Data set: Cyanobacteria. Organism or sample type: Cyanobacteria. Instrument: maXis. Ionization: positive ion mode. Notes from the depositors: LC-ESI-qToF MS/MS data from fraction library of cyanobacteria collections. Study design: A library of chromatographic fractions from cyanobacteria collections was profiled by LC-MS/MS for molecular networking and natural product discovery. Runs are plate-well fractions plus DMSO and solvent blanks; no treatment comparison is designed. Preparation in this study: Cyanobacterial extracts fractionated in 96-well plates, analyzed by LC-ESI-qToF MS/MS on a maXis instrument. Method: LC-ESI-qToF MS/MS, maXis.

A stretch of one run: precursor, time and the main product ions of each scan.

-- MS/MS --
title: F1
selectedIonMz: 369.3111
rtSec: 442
m/e,Intensity (%)
65.9932,13
109.0989,12
110.1031,13
119.0811,13
131.0813,13
134.1062,10
141.0550,17
157.9906,15
161.0446,13
206.0859,13
212.0944,13
218.1364,16
230.1126,17
241.1895,11
263.8172,12
270.3087,12
285.0944,10
288.9154,10
291.1829,12
292.1618,16
293.8276,11
307.1710,14
311.2304,11
316.1687,11
325.1728,9
325.2532,13
325.3358,13
329.2313,11
330.2376,11
331.1443,12
342.2307,11
365.0002,11
365.7839,16
367.2233,100

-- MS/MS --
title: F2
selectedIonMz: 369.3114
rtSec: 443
m/e,Intensity (%)
61.9411,10
117.0678,9
129.0681,8
132.0721,8
147.1033,8
161.1102,8
177.0943,7
183.8609,8
214.9210,9
229.1747,8
243.8456,10
268.2806,8
285.0922,12
286.2459,9
290.1786,9
292.2061,7
301.1768,10
302.2035,8
317.0824,8
317.1852,10
324.1774,9
328.2391,7
333.1647,7
351.2617,9
354.2145,7
356.1687,10
366.3208,7
367.0236,6
367.1669,7
367.2221,100

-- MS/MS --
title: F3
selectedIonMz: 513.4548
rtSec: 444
m/e,Intensity (%)
192.0929,39
200.1443,31
231.1285,33
243.1367,27
292.1454,30
301.1843,30
311.1959,40
311.2240,35
313.2151,29
325.1116,32
326.2093,28
329.2133,39
344.2851,28
345.1941,29
356.2219,32
361.2382,27
362.7383,28
370.2591,27
381.2366,27
394.2807,41
395.2524,30
395.2920,44
397.2717,52
412.2630,28
443.3149,28
455.2781,30
457.2838,28
463.3101,40
464.3225,34
465.2861,28
477.0359,32
477.3246,69
481.3274,69
482.3217,100
495.3461,31
511.3456,49

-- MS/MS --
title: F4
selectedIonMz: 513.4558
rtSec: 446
m/e,Intensity (%)
142.9598,15
145.1142,13
175.1165,14
178.2303,19
191.1096,13
217.1359,15
231.1318,13
259.0556,13
261.1451,14
287.1566,13
313.1407,14
313.2111,17
315.2029,17
329.2115,43
343.1011,13
343.2228,29
361.0918,14
361.2350,41
365.4425,13
411.2841,37
412.2904,18
417.2486,13
423.1587,22
427.8151,14
428.3051,18
439.3059,15
449.3051,15
450.3069,13
463.3200,28
465.2889,14
477.3184,26
481.3287,100
482.3351,53
495.3435,56
496.3484,18
511.3310,24

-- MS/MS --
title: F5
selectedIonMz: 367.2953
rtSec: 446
m/e,Intensity (%)
56.9569,25
59.0607,27
105.0670,29
109.0992,29
119.0828,33
121.1010,32
133.1011,28
134.1043,28
136.9723,26
145.0986,54
146.1037,27
147.1140,69
159.1154,45
161.1360,39
187.1454,31
188.1553,27
198.9878,48
201.0126,24
201.1619,29
203.0210,31
213.0093,34
214.0135,24
215.1288,35
227.0246,44
242.0378,23
245.2218,33
254.8986,24
282.1937,24
283.0859,100
283.1205,23
283.1775,29
284.0929,49
316.8459,28
330.0055,26
365.0071,78
365.6708,31

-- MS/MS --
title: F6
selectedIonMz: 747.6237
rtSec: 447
m/e,Intensity (%)
118.8470,7
163.1277,8
178.0867,7
179.0255,8
179.0654,16
185.0940,9
191.1069,8
196.1218,7
212.1211,8
216.1487,8
217.1250,7
219.1001,18
220.1039,7
221.1189,8
247.1234,7
253.1564,9
259.1302,9
260.1362,11
277.1714,7
298.1563,7
339.2002,16
361.1750,7
367.2218,10
383.2344,7
384.2480,8
384.3054,8
385.2323,100
386.2363,39
387.2393,12
387.2930,9
388.2436,21
403.2404,8
541.2656,8
577.5192,23
578.5267,13
618.4116,8

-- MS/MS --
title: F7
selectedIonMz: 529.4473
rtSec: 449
m/e,Intensity (%)
124.9884,53
176.0791,62
177.0788,56
179.0626,50
193.0880,52
211.7820,54
234.1611,49
247.1639,52
251.1679,57
261.1472,72
287.1530,56
297.1822,52
305.2160,52
322.0174,51
343.1451,50
348.2291,58
352.8046,60
352.8681,68
372.2727,53
374.2420,59
376.9795,54
385.2823,56
397.2716,56
424.9054,54
430.2428,68
441.0510,52
442.8374,71
465.9519,50
467.2717,62
474.3189,67
478.4542,52
495.3385,77
498.3061,61
500.3028,63
509.2947,57
527.3236,100

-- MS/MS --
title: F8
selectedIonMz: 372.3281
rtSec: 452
m/e,Intensity (%)
136.1190,40
141.1238,41
163.1072,36
173.0945,38
196.8162,36
201.0857,53
205.0817,43
209.0912,37
220.1401,46
227.1339,40
258.0184,42
266.1826,50
282.9193,41
299.9593,39
301.2153,44
307.3773,50
318.8963,37
328.3117,37
342.2017,48
364.0661,50
369.7192,36
370.2430,100

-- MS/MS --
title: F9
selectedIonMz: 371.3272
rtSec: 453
m/e,Intensity (%)
94.0656,12
133.0805,12
143.0882,11
179.2223,13
199.1432,13
211.7761,10
215.1256,10
220.1696,11
221.1482,13
223.1058,10
247.7680,17
261.2701,10
270.1292,15
276.0060,14
283.1268,11
283.3345,13
326.2487,10
327.1443,12
329.2066,13
329.3871,12
339.2592,10
342.2155,12
354.3387,10
368.2228,12
369.2016,11
369.2391,100

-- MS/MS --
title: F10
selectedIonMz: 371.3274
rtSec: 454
m/e,Intensity (%)
101.0567,16
119.0814,14
148.9851,13
154.1251,14
168.0626,17
178.0574,21
185.9370,16
194.9307,17
205.1446,12
206.8642,12
215.0499,12
243.8368,14
248.9883,15
252.0248,12
262.0559,19
270.9773,19
271.9478,12
281.1348,14
288.9331,12
291.2516,25
293.1907,15
329.1130,14
329.1671,19
339.1202,19
339.2411,13
368.3505,16
369.2381,100
369.7349,17

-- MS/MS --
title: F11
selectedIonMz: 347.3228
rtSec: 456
m/e,Intensity (%)
91.0513,44
117.0639,44
121.9303,44
128.0666,45
135.1204,46
136.1332,46
145.1071,43
147.0770,45
151.0743,50
152.1182,47
155.1027,66
159.1205,47
161.1396,43
162.0982,47
171.1159,69
184.1126,43
187.1495,100
199.1127,43
199.1443,70
201.1256,63
201.1595,76
220.9326,47
229.1215,44
233.1483,43
236.1053,51
237.1754,43
239.1784,54
252.1736,57
263.1718,98
268.9567,50
281.0884,52
281.1900,47
282.1925,52
291.1059,50
308.6772,49
330.2538,48

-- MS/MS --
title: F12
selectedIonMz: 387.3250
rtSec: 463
m/e,Intensity (%)
124.0690,8
133.1007,9
167.0647,8
176.1128,8
179.0985,12
181.0798,11
213.7795,9
217.1174,22
218.1265,12
219.0977,15
221.1157,21
231.1288,8
238.1555,8
256.1426,8
257.1493,13
257.1915,8
258.1569,70
259.1569,9
260.1298,8
287.1619,9
287.9868,8
298.1569,11
299.1603,100
300.1658,21
301.1052,8
301.1685,20
314.8794,9
316.1591,13
327.1917,8
339.1827,9
369.0199,8
369.2374,24
370.2486,12
371.2492,13
385.1765,10
385.2372,28

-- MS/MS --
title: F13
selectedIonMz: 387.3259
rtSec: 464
m/e,Intensity (%)
181.0800,7
217.1199,17
218.1255,9
221.1124,5
250.1156,4
258.1571,26
259.1590,8
269.1466,8
273.1440,6
299.1614,100
300.1638,23
369.2394,8
370.2400,5

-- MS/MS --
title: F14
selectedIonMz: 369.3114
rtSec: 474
m/e,Intensity (%)
123.9089,24
141.9592,40
143.9150,34
157.0163,32
164.1096,25
172.9761,23
195.0995,36
220.1011,34
231.2034,32
253.1530,38
259.1217,26
268.2998,25
279.8638,26
287.2430,24
310.3564,38
327.1974,32
331.2779,26
351.2127,34
360.7386,28
367.2217,100
367.2540,33
367.2962,31

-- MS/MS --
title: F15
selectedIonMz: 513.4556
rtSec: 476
m/e,Intensity (%)
105.0669,34
119.0465,34
125.0973,37
159.1386,37
161.0549,49
177.0871,37
179.0625,53
191.0960,35
193.0838,33
243.1327,38
245.1142,50
261.1476,37
271.1722,37
295.1566,35
306.1433,43
307.1819,32
313.2140,56
319.1913,33
327.1898,40
329.2679,33
343.2286,46
359.2143,88
360.2173,32
387.2632,37
399.1789,34
399.3062,34
405.2977,34
405.7145,32
413.2592,57
413.3707,34
415.2868,61
463.3130,32
478.3449,54
481.3219,81
495.3424,100
511.3425,43

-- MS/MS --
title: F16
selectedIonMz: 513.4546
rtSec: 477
m/e,Intensity (%)
231.1344,31
245.1506,32
247.1564,28
261.1451,63
263.1580,28
275.1547,28
287.1628,32
313.2120,46
327.1888,37
329.2074,44
330.2104,34
343.2281,35
345.2050,29
361.1995,32
361.2458,26
363.0338,36
370.2474,32
381.2699,30
387.2689,26
395.2482,28
397.2627,44
414.2722,37
423.2790,36
427.2787,26
437.3034,56
437.3344,35
449.3038,70
463.3202,35
477.3343,40
479.3714,51
481.3294,100
482.3297,48
483.3358,26
495.3415,79
496.3783,26
511.3294,52

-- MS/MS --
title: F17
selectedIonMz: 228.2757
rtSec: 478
m/e,Intensity (%)
97.1064,62
97.9673,51
109.0967,42
114.9712,43
128.9430,30
134.9440,39
137.9615,50
139.9956,44
142.9640,56
144.1372,44
145.9267,32
151.0174,47
154.0010,42
161.9625,61
163.9339,50
179.8485,64
186.9553,100
187.9581,40
188.9580,48
194.1195,56
195.0551,41
196.0904,64
203.1591,39
204.1219,66
208.0904,54
209.1498,53
212.1435,50
214.9616,71
217.0412,41

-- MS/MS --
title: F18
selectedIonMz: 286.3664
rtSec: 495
m/e,Intensity (%)
117.0997,48
153.0193,49
153.0710,73
173.0072,44
178.1281,48
199.9209,44
207.1350,46
213.1675,60
216.9469,61
220.9310,54
238.9623,73
239.1500,54
243.2329,50
246.8623,44
249.9928,61
263.9036,51
264.1106,54
268.2943,53
270.9135,48
283.6984,50
284.2903,100
284.3390,53

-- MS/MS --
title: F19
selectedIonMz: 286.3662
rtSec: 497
m/e,Intensity (%)
128.0542,45
156.0769,60
159.1174,49
175.0231,56
205.9619,47
220.9313,99
223.9135,60
251.1484,63
255.1476,50
258.1349,65
268.2982,100
268.9217,67
284.1907,45
284.3060,51
284.3350,59

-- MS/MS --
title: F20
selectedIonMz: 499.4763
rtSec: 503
m/e,Intensity (%)
126.0955,21
153.0311,21
158.9602,20
201.0614,24
220.1028,19
226.9530,37
265.0613,19
315.2648,24
329.2471,25
331.2236,41
332.0589,19
332.2202,20
341.1834,24
347.2466,22
362.9208,20
362.9474,33
381.2791,21
383.2812,20
397.2733,53
398.2723,19
403.7653,26
415.2909,35
427.3191,19
440.3116,23
441.3437,19
442.3442,21
465.3421,18
466.3324,19
467.3460,100
468.3579,80
481.3572,37
495.6883,19
496.3753,26
496.5971,22
496.8050,25
497.3648,44

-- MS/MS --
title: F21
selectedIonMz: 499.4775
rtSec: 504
m/e,Intensity (%)
111.9517,21
150.0713,23
158.9237,29
192.0882,25
193.1173,25
226.9455,45
245.1535,31
248.1729,25
256.1523,23
311.1996,25
320.8663,26
331.2262,23
345.2015,25
347.2531,33
348.2608,23
355.2702,28
362.8672,22
366.2643,23
385.1844,26
388.2605,21
397.2694,27
401.1735,23
415.2828,36
425.2332,26
430.9278,25
441.3313,34
451.2228,21
457.3181,28
467.3474,74
468.3619,100
481.3642,100
496.3055,37
496.5734,29
496.8173,26
497.3566,62
497.9765,26

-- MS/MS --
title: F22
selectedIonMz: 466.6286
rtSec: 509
m/e,Intensity (%)
185.1113,75
194.9290,75
226.9492,78
242.2803,82
262.9500,73
263.8673,80
270.3136,82
278.7815,88
308.3142,73
348.2373,78
360.3703,76
368.9629,71
385.8300,100
407.8106,71
425.1726,71
432.7651,86
440.5375,73
448.3833,73
464.3170,90
464.5271,71

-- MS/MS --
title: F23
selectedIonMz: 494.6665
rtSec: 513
m/e,Intensity (%)
133.0911,50
147.0107,61
147.1266,52
159.9746,46
199.1193,52
201.1605,45
228.1442,45
229.1222,54
258.2820,54
260.1596,56
288.9211,100
288.9747,52
289.9363,55
307.7206,52
319.1429,54
327.2248,61
344.2640,44
345.2285,49
356.8994,52
362.9252,50
369.2346,48
388.8462,44
417.9649,57
424.9431,45
435.2820,48
449.8260,46
450.2440,69
458.4395,45
463.3350,65
475.8291,43
477.3407,44
479.3416,89
480.3503,49
481.3584,45
488.1632,50
491.4092,55

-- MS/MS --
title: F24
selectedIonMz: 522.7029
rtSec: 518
m/e,Intensity (%)
151.0731,50
224.9304,44
226.9496,100
227.9641,54
229.0983,56
262.0959,43
288.9213,48
321.2407,46
337.0722,61
337.1709,43
342.6894,56
355.1836,44
368.8985,44
388.8740,51
422.8661,57
430.8965,60
431.7686,45
443.5132,54
446.8514,45
451.8294,50
453.0951,52
454.8149,74
473.7741,55
495.2643,45
510.8195,52
520.6935,57

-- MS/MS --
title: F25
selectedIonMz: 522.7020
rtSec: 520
m/e,Intensity (%)
122.0919,54
165.1252,74
173.0958,57
230.9332,78
233.0398,57
318.9260,63
362.1743,59
386.2447,76
386.8316,63
388.8584,63
409.0496,71
413.9101,74
427.2394,54
441.2314,78
477.5671,54
478.8379,66
485.2741,66
499.0088,60
516.8051,100
519.3399,68
520.5826,54

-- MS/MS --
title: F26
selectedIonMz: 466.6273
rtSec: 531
m/e,Intensity (%)
129.0517,85
148.0697,59
165.0871,62
242.2870,57
260.1825,79
286.8747,64
287.1310,90
316.8260,70
332.1433,57
372.1050,79
373.9346,62
379.7644,100
395.1947,59
399.1967,66
415.7105,74
419.8678,62
422.8628,72
434.2536,66
443.1782,70
448.8311,61
464.4509,67

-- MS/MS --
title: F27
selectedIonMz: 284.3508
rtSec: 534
m/e,Intensity (%)
95.0833,86
101.9505,78
102.0930,59
116.1049,86
123.1149,78
130.9649,59
135.1428,76
144.1371,98
149.9845,63
158.9549,63
200.2027,93
221.0202,73
222.1193,61
223.9054,98
227.1062,68
235.9084,100
242.2411,76
252.0553,95
253.0864,71
259.1441,73
273.1262,68

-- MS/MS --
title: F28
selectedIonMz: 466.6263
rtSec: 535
m/e,Intensity (%)
133.0867,95
191.1029,75
214.2467,69
215.2529,78
236.9514,65
242.2870,91
243.2825,80
257.2153,65
262.9151,100
321.1910,84
328.1333,71
333.8103,91
350.8837,78
351.8611,64
353.3148,69
356.0133,64
375.2559,89
397.0208,82
418.1081,73
418.8735,76
425.2722,64
430.2568,96
430.2857,80
442.2529,78
448.4308,64
464.2924,80
464.4173,56

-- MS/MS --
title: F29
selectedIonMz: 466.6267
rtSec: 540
m/e,Intensity (%)
112.9929,100
166.9335,67
242.2738,69
243.0746,89
250.9818,67
267.2669,69
301.1999,78
336.8023,74
348.9629,69
352.8475,72
353.2664,52
378.0408,69
381.3020,78
418.3280,67
425.4734,69
448.4604,67
450.1478,85

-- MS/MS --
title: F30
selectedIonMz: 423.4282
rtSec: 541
m/e,Intensity (%)
69.9435,61
150.0575,63
170.1165,63
171.0756,56
191.9762,66
220.9346,74
221.9351,64
247.9580,68
288.9256,68
295.1908,84
316.0793,60
322.1336,74
348.9110,64
359.2001,100
378.2848,56
380.3235,69
398.2037,63
407.1050,66
421.4153,66

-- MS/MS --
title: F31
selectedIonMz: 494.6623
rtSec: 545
m/e,Intensity (%)
189.1225,23
200.1721,20
215.1390,23
217.1500,20
221.9358,24
226.0940,22
226.9515,38
231.1312,19
271.1602,20
278.8896,19
285.1841,22
288.9195,100
327.2303,21
328.2103,19
330.8838,20
332.6527,24
333.0993,20
345.2108,38
345.2785,19
356.9062,30
358.2450,19
362.9280,34
377.2493,20
381.2959,73
382.3012,29
416.8045,19
418.1912,19
428.3287,19
430.7829,19
434.9234,21
450.4282,20
451.5016,19
465.3313,24
479.3501,34
480.6716,20
486.8654,19

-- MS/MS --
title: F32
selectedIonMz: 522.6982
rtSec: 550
m/e,Intensity (%)
184.8873,100
287.9716,42
306.8528,48
320.8552,42
383.8286,48
390.8355,41
413.2557,47
470.8123,41
491.1901,49
496.8076,49
500.9638,60
520.5914,43
520.8139,72

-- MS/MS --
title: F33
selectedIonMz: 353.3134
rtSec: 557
m/e,Intensity (%)
122.9341,88
162.2109,100
201.0882,86
215.9814,80
220.9348,86
234.8706,86
255.0568,92
265.1409,92
272.8603,84
284.8301,82
288.8579,86
288.9154,94
289.1401,92
299.0977,90
305.2452,94
310.3182,82
311.1075,90
313.2842,76
314.2960,84
332.9249,86
351.2840,86

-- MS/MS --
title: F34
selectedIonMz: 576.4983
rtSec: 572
m/e,Intensity (%)
85.9192,53
140.0665,52
149.1087,70
226.9446,56
238.9048,77
253.2897,55
261.1059,48
263.1322,75
265.1703,51
279.2089,48
294.9341,48
301.1528,48
314.8327,58
321.1568,65
362.9199,47
371.1668,52
371.2320,55
409.1247,51
418.8514,31
442.8703,48
488.7953,56
500.1908,69
526.9423,48
533.2472,68
534.2449,53
565.3862,49
565.8863,100
566.3993,58
573.2021,57
573.3957,39
573.8979,66
574.4130,34
574.8990,57

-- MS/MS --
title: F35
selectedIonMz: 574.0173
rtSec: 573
m/e,Intensity (%)
158.9638,100
168.8501,62
179.1742,59
216.9302,72
263.1164,49
282.7851,51
290.0364,73
322.3205,57
359.1060,37
424.9048,46
436.9763,47
437.1885,52
487.8189,56
499.3766,48
566.8920,61
571.8069,48

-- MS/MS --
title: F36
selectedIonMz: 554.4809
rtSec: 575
m/e,Intensity (%)
105.8596,54
226.9506,40
267.0854,49
282.9018,56
286.9194,81
287.2465,65
294.9371,56
300.7691,49
333.1716,55
349.2017,74
351.8920,47
353.8846,46
362.9239,60
417.2470,72
418.8697,55
420.8732,58
432.8170,76
509.5492,46
514.9814,47
519.3126,67
519.7163,55
524.3634,56
543.3676,51
543.4094,77
543.8873,60
551.5338,56
551.6167,33
551.9090,50
552.3967,100
552.8959,59

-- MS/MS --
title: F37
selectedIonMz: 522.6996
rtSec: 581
m/e,Intensity (%)
166.0892,36
173.1257,34
182.8908,39
184.8889,48
203.9033,33
210.1282,39
226.9507,32
252.8707,35
270.3127,100
271.3175,62
288.9494,33
290.9997,29
320.8712,36
343.9191,34
349.9650,47
353.2863,38
384.8442,35
394.2435,31
409.0481,31
410.9058,32
452.4749,39
456.8304,44
459.2949,30
474.2877,31
479.7689,31
480.7196,40
482.3136,36
489.7724,29
491.2313,35
520.5737,42
520.8065,44

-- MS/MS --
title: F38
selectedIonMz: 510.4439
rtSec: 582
m/e,Intensity (%)
146.0938,11
193.0842,14
203.1028,11
238.8987,14
256.2670,14
284.1255,11
306.8998,15
326.3311,11
330.2471,13
355.2119,10
374.7952,11
400.7828,10
402.0508,13
436.9224,12
442.7992,13
464.5262,14
472.2834,13
508.5750,100
508.6835,17

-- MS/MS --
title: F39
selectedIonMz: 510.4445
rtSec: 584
m/e,Intensity (%)
97.1007,7
117.0873,6
142.0876,7
144.0729,8
157.8956,7
177.1050,7
184.8825,9
195.1054,9
210.1109,8
232.1217,9
256.2884,6
257.2739,9
276.1545,6
287.3448,6
306.8914,12
308.8899,19
317.1711,6
373.2247,7
412.8971,7
432.7928,7
442.8605,7
470.2483,7
474.3138,7
477.4918,6
489.6976,8
489.8135,6
499.3553,14
499.8582,7
500.8675,7
503.3068,6
506.4504,8
507.8622,9
508.2884,9
508.5792,100
508.8745,7

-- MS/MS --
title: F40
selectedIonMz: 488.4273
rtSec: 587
m/e,Intensity (%)
226.9480,58
232.1189,54
243.8833,54
265.1284,58
278.2124,78
291.2683,52
349.8575,66
354.9721,54
370.7839,87
381.3079,64
425.3484,52
427.1892,52
439.8896,57
450.1501,60
454.2679,64
456.7230,73
477.8410,64
485.3343,58
485.3814,58
485.8434,78
486.3493,100
